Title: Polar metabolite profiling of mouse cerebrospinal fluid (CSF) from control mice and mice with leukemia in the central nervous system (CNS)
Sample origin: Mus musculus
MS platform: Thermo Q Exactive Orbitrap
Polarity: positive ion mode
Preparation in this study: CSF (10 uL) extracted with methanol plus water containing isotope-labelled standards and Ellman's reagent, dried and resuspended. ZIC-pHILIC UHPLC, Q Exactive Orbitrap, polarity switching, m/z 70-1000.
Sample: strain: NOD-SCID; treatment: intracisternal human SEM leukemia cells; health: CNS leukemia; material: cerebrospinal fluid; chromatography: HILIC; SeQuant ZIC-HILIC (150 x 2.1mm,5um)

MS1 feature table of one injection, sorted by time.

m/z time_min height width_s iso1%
113.103 3.68 1.2e6 13 -
291.070 3.68 1.0e6 49 -
145.072 3.68 9.6e5 16 -
312.129 3.68 8.6e5 22 -
113.079 3.68 4.3e5 14 -
910.847 3.68 3.8e5 17 -
278.144 3.68 3.4e5 46 -
283.103 3.68 3.4e5 16 -
289.072 3.68 3.1e5 9 -
168.113 3.68 2.5e5 43 -
116.045 3.68 2.1e5 9 -
466.906 3.71 2.7e6 25 -
323.104 3.71 2.4e6 11 15
232.154 3.71 1.9e6 32 16
248.076 3.71 1.1e6 24 -
156.077 3.71 6.9e5 17 -
468.903 3.71 5.5e5 24 -
251.083 3.71 5.4e5 8 -
375.091 3.71 4.9e5 24 -
369.092 3.71 4.6e5 74 -
322.107 3.71 4.4e5 8 -
173.044 3.71 4.2e5 14 -
127.124 3.71 3.5e5 24 -
342.081 3.71 3.2e5 32 -
138.066 3.71 3.0e5 13 -
572.008 3.71 2.9e5 21 -
334.112 3.71 2.9e5 9 -
215.055 3.71 2.9e5 22 -
211.140 3.71 2.8e5 22 -
449.147 3.71 2.5e5 9 -
141.102 3.73 6.6e5 16 -
548.009 3.73 3.2e5 24 -
122.071 3.73 3.1e5 19 -
198.087 3.73 2.6e5 19 -
141.138 3.73 2.6e5 46 -
127.093 3.76 3.5e5 8 -
873.920 3.79 1.7e6 25 35
479.944 3.79 7.6e5 52 -
268.049 3.79 7.0e5 11 -
382.069 3.79 4.8e5 38 -
